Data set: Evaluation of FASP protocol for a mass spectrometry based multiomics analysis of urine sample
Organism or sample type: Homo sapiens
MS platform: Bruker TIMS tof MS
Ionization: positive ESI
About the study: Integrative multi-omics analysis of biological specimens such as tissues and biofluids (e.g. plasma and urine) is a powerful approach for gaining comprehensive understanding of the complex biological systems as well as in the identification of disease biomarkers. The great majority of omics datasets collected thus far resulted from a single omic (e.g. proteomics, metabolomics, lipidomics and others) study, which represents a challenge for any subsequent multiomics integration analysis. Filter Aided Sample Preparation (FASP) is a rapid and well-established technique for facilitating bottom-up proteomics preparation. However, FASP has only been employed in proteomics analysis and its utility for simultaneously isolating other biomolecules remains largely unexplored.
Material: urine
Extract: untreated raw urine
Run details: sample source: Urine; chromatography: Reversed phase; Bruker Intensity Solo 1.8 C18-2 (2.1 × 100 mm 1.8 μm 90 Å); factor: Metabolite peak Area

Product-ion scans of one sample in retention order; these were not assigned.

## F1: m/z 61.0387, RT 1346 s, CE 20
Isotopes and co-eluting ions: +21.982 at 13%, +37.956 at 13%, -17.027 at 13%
strong (>30%): 57.160 52.426 46.173

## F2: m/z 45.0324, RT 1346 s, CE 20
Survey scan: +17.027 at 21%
strong (>30%): 44.013

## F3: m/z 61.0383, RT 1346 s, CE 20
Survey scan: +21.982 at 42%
strong (>30%): 43.195

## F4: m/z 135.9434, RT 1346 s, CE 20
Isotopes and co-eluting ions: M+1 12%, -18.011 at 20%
strong (>30%): 121.838 119.979 49.778 46.236

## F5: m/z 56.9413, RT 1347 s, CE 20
strong (>30%): 46.993 41.065 40.335

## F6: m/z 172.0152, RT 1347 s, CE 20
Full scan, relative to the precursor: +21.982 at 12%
strong (>30%): 69.954 60.046
medium (5-30%): 169.152 168.931 145.191 144.871 47.066

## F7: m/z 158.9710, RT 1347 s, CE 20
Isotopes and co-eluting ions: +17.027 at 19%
strong (>30%): 72.936 57.940 56.941 55.934 43.017
medium (5-30%): 138.022 116.835 74.947 62.044

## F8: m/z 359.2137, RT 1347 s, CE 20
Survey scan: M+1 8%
strong (>30%): 359.216 304.797 301.068 210.879 200.872 46.037 43.017
medium (5-30%): 281.115 261.775 219.947 141.097 137.126 48.953

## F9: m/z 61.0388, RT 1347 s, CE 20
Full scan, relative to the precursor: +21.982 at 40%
strong (>30%): 59.389 52.608 48.483

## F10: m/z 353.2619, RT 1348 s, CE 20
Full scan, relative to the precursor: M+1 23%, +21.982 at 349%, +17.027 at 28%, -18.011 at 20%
strong (>30%): 80.947 61.039 45.032
medium (5-30%): 330.345 328.399 325.036 253.115 194.251 184.100 172.856 172.814 165.017 137.161 131.836 112.098 68.028

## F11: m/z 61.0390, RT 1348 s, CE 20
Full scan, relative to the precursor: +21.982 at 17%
strong (>30%): 48.611

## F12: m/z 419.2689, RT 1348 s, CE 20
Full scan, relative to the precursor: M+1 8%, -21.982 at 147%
strong (>30%): 419.274
medium (5-30%): 390.800 386.785 363.738 342.117 233.854
weak (<5%): 416.686 251.243 194.970 180.218 173.919

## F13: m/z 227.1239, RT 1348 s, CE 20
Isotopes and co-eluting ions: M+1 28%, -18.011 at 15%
strong (>30%): 158.988 45.034
medium (5-30%): 202.987 190.901 96.061

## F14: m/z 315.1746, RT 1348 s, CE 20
strong (>30%): 255.941 245.955 237.929 226.986 213.917 212.934 193.898 166.929 165.951 158.970 143.047 58.073
medium (5-30%): 303.200 282.023 278.093 267.127 258.242 248.733 235.212

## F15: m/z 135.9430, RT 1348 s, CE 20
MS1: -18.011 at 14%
strong (>30%): 55.933 50.015
medium (5-30%): 115.102 75.107

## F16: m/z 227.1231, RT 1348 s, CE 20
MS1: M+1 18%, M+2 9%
strong (>30%): 45.032
medium (5-30%): 202.981 140.958
weak (<5%): 223.861 219.858 185.112 130.064 67.000

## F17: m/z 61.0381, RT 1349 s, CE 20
strong (>30%): 53.071 50.556 46.324 40.309

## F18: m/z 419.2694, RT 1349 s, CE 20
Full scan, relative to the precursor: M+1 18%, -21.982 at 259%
strong (>30%): 419.270
medium (5-30%): 357.806 345.206 344.140 213.998
weak (<5%): 404.988 399.258 382.806 381.650 362.725 341.196 340.105 286.698 284.350 177.859 137.049 134.835 127.123

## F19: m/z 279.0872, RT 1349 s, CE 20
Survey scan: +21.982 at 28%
strong (>30%): 205.015 176.982 161.964 160.961 158.971 153.951 145.961 135.943 132.969 128.978 118.938 117.933 114.983 114.956 97.931 89.938 72.937 56.941 55.933
medium (5-30%): 238.047 202.045 192.997 185.048 178.997 177.986 147.979 144.954 41.037

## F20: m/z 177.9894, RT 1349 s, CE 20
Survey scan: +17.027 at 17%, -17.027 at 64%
strong (>30%): 167.305 142.809 121.336 96.913 85.621 84.228 82.480 81.168 79.541 78.982 62.911 55.842 55.785 50.512

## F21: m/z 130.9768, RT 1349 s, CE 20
strong (>30%): 55.934
medium (5-30%): 123.677 122.961 98.417 84.864 79.695 67.734 63.706 40.367

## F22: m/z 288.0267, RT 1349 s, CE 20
strong (>30%): 247.948 152.873 130.976 123.115 69.948
medium (5-30%): 204.094 202.843 199.136 187.029 167.144 122.015 107.990 101.006 63.958 60.089

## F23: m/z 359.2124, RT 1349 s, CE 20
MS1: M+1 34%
strong (>30%): 301.729 290.923 271.023 221.991 204.860 61.039 57.069
medium (5-30%): 334.908 318.753 317.044 306.828 271.087 248.927 244.783 203.924 135.131 43.007

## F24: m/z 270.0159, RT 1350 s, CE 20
strong (>30%): 254.249 193.000 191.990 168.941 167.927 166.000 153.933 145.976 133.905 132.967 110.066 107.927 55.936 41.046
medium (5-30%): 267.723 254.282 222.776 145.007 140.903 135.830 85.988 41.991

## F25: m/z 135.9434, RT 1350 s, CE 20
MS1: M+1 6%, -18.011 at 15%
strong (>30%): 55.933
medium (5-30%): 133.597 132.148 115.134 90.670 88.623 66.568 65.743 56.783 47.773 40.848

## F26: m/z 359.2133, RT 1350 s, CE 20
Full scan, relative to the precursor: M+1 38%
strong (>30%): 315.920 299.152 260.908 257.906
medium (5-30%): 334.287 258.227 233.179 215.771 171.017 157.196 148.174 141.056 140.182 60.050

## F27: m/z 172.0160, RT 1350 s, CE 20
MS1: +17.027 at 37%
strong (>30%): 81.070 55.934
medium (5-30%): 165.100 152.805 148.036 121.076

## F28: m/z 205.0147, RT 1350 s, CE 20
strong (>30%): 178.993 163.051 150.977
medium (5-30%): 164.120 102.959 86.926

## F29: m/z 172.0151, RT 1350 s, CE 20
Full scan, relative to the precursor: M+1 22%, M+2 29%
strong (>30%): 146.134 133.031 107.067 106.063 67.905 56.897 55.933 45.032

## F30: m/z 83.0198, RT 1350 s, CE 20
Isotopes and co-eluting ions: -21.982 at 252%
strong (>30%): 40.988
medium (5-30%): 70.471 51.529 47.564

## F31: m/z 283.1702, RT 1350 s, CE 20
strong (>30%): 45.033
medium (5-30%): 223.201 207.118 153.967 133.084 89.057 88.072 57.071 55.052

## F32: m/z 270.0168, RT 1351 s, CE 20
strong (>30%): 259.894 199.125 166.000 159.925 150.001 141.069 132.902 55.932 45.030 43.017
medium (5-30%): 203.125 191.109 174.010 172.975 169.901 155.972

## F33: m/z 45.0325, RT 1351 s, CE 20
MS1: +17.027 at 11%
strong (>30%): 45.159

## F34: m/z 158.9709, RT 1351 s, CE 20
strong (>30%): 70.957 56.941 55.933
medium (5-30%): 136.952 72.937 54.946 53.939

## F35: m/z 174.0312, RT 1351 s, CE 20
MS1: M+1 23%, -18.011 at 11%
strong (>30%): 147.098
medium (5-30%): 155.731 155.515 134.423 107.649 86.349 82.653 67.407 65.580 56.615 54.857 47.692 40.739

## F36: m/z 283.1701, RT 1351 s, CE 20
strong (>30%): 89.059 57.068 55.053 45.032 43.017
medium (5-30%): 277.203 247.238 178.983 139.143 126.996 123.114 119.598 118.253 117.939 109.716 108.783 107.336 83.029 82.667 71.084 56.942 45.948

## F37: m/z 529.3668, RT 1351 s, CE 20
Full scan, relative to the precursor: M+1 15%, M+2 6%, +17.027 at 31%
strong (>30%): 400.840 359.203 318.793 231.117 177.107 133.084 107.046 61.038 45.033
medium (5-30%): 505.980 488.423 483.883 474.734 419.875 376.701 353.859 223.899 211.000 122.107 115.068 108.050 75.957 73.903

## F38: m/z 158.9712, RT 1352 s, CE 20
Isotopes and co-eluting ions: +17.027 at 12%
strong (>30%): 56.941
medium (5-30%): 72.934 70.956 70.940 59.053 59.047 55.932
weak (<5%): 50.015

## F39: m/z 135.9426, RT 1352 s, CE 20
strong (>30%): 56.941 40.987
medium (5-30%): 112.063 106.264 102.557 60.519 55.198

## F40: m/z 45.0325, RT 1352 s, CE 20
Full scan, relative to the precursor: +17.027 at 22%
strong (>30%): 40.826

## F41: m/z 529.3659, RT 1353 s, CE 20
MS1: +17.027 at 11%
strong (>30%): 483.976 404.227 346.753 335.256 315.175 133.084 61.039
medium (5-30%): 470.166 436.924 316.758 220.773 118.133 92.067

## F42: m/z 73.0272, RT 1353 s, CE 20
strong (>30%): 55.933
medium (5-30%): 70.400 49.826 43.965 41.907

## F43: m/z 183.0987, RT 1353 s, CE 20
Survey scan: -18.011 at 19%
strong (>30%): 169.524 167.122 124.214 103.777 96.241 80.359 55.781 45.513 42.307 42.064

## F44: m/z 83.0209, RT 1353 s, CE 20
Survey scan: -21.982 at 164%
strong (>30%): 57.932
medium (5-30%): 52.499

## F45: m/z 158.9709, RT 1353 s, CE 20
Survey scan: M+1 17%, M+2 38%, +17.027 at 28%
strong (>30%): 56.941 55.932
medium (5-30%): 157.357 141.736 135.188 123.244 120.465 114.186 89.180 80.353 75.756 61.455 59.583 56.169 51.677 47.287 46.590 46.566

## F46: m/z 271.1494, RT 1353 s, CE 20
strong (>30%): 271.147 210.877 177.940 165.937 150.937 121.063 72.936 55.932 44.011
medium (5-30%): 262.890 235.832 218.274 217.182 198.812 197.962 194.830 185.999 183.091 54.078

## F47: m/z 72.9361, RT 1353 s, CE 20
strong (>30%): 72.936 61.105 57.935 55.932

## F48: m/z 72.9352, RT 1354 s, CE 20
strong (>30%): 72.934 55.933
medium (5-30%): 61.316 57.343 54.300 50.908 40.919 40.445

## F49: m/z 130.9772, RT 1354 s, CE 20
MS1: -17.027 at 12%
strong (>30%): 72.935 51.020
medium (5-30%): 117.775 114.163 99.734 97.951 91.309 82.517 73.749

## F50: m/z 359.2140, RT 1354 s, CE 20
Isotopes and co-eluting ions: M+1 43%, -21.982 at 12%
strong (>30%): 245.955 149.903 57.071
medium (5-30%): 332.181 304.923 290.840 288.094 256.789 234.923 196.241 166.921 88.091 70.081 65.061

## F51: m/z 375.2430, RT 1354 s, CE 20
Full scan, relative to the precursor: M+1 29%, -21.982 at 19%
strong (>30%): 375.245
medium (5-30%): 313.875 284.268 269.924 204.982 123.113 55.053
weak (<5%): 361.373 252.156 246.895 218.908 196.082 147.154 108.980 100.855 59.070
